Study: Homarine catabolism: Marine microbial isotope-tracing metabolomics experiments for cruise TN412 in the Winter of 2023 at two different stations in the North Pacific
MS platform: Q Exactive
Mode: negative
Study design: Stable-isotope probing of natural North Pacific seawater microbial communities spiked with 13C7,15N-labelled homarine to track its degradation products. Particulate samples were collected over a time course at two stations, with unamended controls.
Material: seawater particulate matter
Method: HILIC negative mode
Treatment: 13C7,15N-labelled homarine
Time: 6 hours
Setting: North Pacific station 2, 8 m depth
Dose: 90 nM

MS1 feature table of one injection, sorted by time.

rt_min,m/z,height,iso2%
12.54,217.073,5.2e4,-
12.54,272.054,4.9e4,-
12.54,129.038,4.8e4,-
12.54,170.996,4.3e4,-
12.54,189.041,4.3e4,-
12.54,232.084,4.2e4,-
12.56,202.003,8.4e4,-
12.56,103.052,5.0e4,-
12.56,124.014,4.7e4,-
12.56,291.990,4.2e4,-
12.56,267.100,4.1e4,-
12.57,147.042,2.6e5,-
12.57,106.068,8.5e4,-
12.57,284.009,5.1e4,-
12.57,174.041,5.0e4,-
12.57,203.057,5.0e4,-
12.59,151.056,9.5e4,-
12.59,134.048,7.3e4,-
12.59,191.042,6.7e4,-
12.59,150.052,5.0e4,-
12.60,186.025,3.6e5,16
12.60,168.027,2.7e5,-
12.60,226.018,9.2e4,-
12.60,244.016,7.1e4,-
12.62,150.058,1.2e5,-
12.62,107.065,9.9e4,-
12.62,269.116,4.6e4,-
12.65,121.040,3.2e5,-
12.65,61.027,8.8e4,-
12.65,213.089,8.5e4,-
12.66,194.996,6.0e4,-
12.68,93.033,2.6e5,-
12.68,319.050,1.2e5,-
12.68,131.082,6.7e4,-
12.68,68.024,4.5e4,-
12.69,226.073,4.5e4,-
12.69,212.131,4.5e4,-
12.69,96.959,4.1e4,-
12.71,101.060,1.6e5,-
12.71,227.104,4.9e4,-
12.71,129.030,4.7e4,-
12.71,85.003,4.5e4,-
12.73,137.035,2.0e5,-
12.73,114.019,1.4e5,-
12.73,123.067,7.3e4,-
12.73,181.014,7.0e4,-
12.73,339.037,6.5e4,-
12.73,61.010,4.6e4,-
12.73,109.003,4.5e4,-
12.74,339.024,7.5e4,-
12.74,283.637,4.2e4,-
12.76,78.958,6.6e4,-
12.76,137.071,5.6e4,-
12.76,71.013,4.6e4,-
12.77,84.008,1.1e5,-
12.77,69.016,4.4e4,-
12.79,168.041,6.7e4,-
12.80,121.028,9.0e4,-
12.80,117.091,7.6e4,-
12.80,92.959,4.6e4,-
12.82,211.912,4.7e4,-
12.82,182.058,4.4e4,-
12.83,220.084,6.8e4,-
12.83,215.094,6.5e4,-
12.83,219.088,6.3e4,-
12.83,151.070,4.1e4,-
12.85,61.001,4.1e5,-
12.85,129.045,4.8e4,-
12.86,132.029,3.7e5,-
12.86,172.009,5.2e4,-
12.86,181.051,4.8e4,-
12.86,257.115,4.4e4,-
12.86,112.050,4.4e4,-
12.88,223.073,5.9e4,-
12.88,144.019,5.4e4,-
12.88,122.966,5.2e4,-
12.88,267.100,4.2e4,-
12.89,88.039,6.8e4,-
12.89,240.089,5.2e4,-
12.89,99.055,4.5e4,-
12.91,88.003,6.2e4,-
12.91,218.068,4.7e4,-
12.91,110.071,4.5e4,-
12.91,131.061,4.3e4,-
12.93,173.977,4.4e4,-
12.94,121.028,9.0e4,-
12.94,178.073,6.6e4,-
12.94,165.041,6.3e4,-
12.94,68.024,4.8e4,-
12.96,61.017,2.5e5,-
12.96,108.056,2.2e5,-
12.96,125.071,6.9e4,-
12.96,66.017,6.4e4,-
12.96,108.032,6.3e4,-
12.96,123.030,6.1e4,-
12.96,96.032,5.0e4,-
12.96,282.111,4.4e4,-
12.96,232.084,4.4e4,-
12.97,187.081,4.7e4,-
12.99,141.030,6.0e4,-
13.00,61.004,6.3e4,-
13.02,137.054,7.4e4,-
13.02,92.959,5.2e4,-
13.02,155.045,4.7e4,-
13.03,117.020,1.2e5,-
13.03,157.123,1.0e5,-
13.03,149.962,5.2e4,-
13.03,142.962,4.7e4,-
13.05,172.976,1.5e5,-
13.08,174.974,4.4e4,-
13.09,99.055,4.8e4,-
13.09,322.918,4.8e4,-
13.09,157.011,4.5e4,-
13.11,98.035,1.5e5,-
13.11,135.030,1.4e5,-
13.11,200.057,8.6e4,-
13.11,85.003,5.6e4,-
13.11,96.019,5.6e4,-
13.11,167.057,5.3e4,-
13.11,100.998,4.7e4,-
13.11,176.065,4.5e4,-
13.13,188.954,6.2e4,-
13.14,61.001,4.2e5,-
13.14,135.055,1.7e5,-
13.14,171.006,1.4e5,-
13.14,214.081,1.3e5,-
13.14,415.146,1.1e5,-
13.14,143.107,1.1e5,-
13.14,205.073,9.2e4,-
13.14,199.073,7.3e4,-
13.14,192.077,7.0e4,-
13.14,226.073,6.8e4,-
13.14,107.060,6.2e4,-
13.14,149.082,5.1e4,-
13.16,172.062,3.1e5,-
13.16,89.013,3.0e5,-
13.16,144.056,2.9e5,-
13.16,133.040,2.3e5,-
13.16,190.073,1.8e5,-
13.16,174.067,1.7e5,-
13.16,210.078,1.7e5,-
13.16,119.060,1.7e5,-
13.16,161.082,1.7e5,-
13.16,183.067,1.4e5,-
13.16,225.089,1.3e5,-
13.16,228.089,1.3e5,-
13.16,191.093,1.2e5,-
13.16,196.062,1.1e5,-
13.16,169.051,1.1e5,-
13.16,155.035,9.6e4,-
13.16,188.094,8.0e4,-
13.16,237.089,7.9e4,-
13.16,122.071,7.9e4,-
13.16,239.105,7.0e4,-
13.16,217.073,6.4e4,-
13.16,66.017,5.7e4,-
13.16,149.071,5.2e4,-
13.16,227.105,5.2e4,-
13.16,141.066,4.7e4,-
13.16,218.068,4.1e4,-
13.17,189.078,3.4e5,-
13.17,164.046,1.8e5,-
13.17,108.039,1.8e5,-
13.17,135.067,1.7e5,-
13.17,185.083,1.5e5,-
13.17,160.062,1.5e5,-
13.17,213.089,1.3e5,-
13.17,176.082,1.1e5,-
13.17,204.089,9.9e4,-
13.17,241.084,8.4e4,-
13.17,242.105,7.7e4,-
13.17,147.055,7.3e4,-
13.17,199.062,7.3e4,-
13.17,61.004,6.6e4,-
13.17,218.104,6.2e4,-
13.17,164.065,5.9e4,-
13.17,103.029,5.5e4,-
13.17,251.105,5.4e4,-
13.17,126.019,5.2e4,-
13.17,141.020,4.6e4,-
13.17,152.082,4.1e4,-
13.20,121.028,9.3e4,-
13.20,87.019,5.8e4,-
13.22,229.084,7.1e4,-
13.22,203.057,5.9e4,-
13.22,93.020,5.1e4,-
13.22,212.132,4.1e4,-
13.23,84.027,9.7e4,-
13.23,165.019,7.8e4,-
13.23,272.924,5.5e4,-
13.23,214.933,5.4e4,-
13.23,148.070,5.0e4,-
13.23,269.115,4.4e4,-
13.23,220.084,4.3e4,-
13.23,182.056,4.1e4,-
13.25,138.019,6.9e4,-
13.25,197.083,5.5e4,-
13.25,92.013,5.0e4,-
13.25,64.018,4.7e4,-
13.26,99.055,4.9e4,-
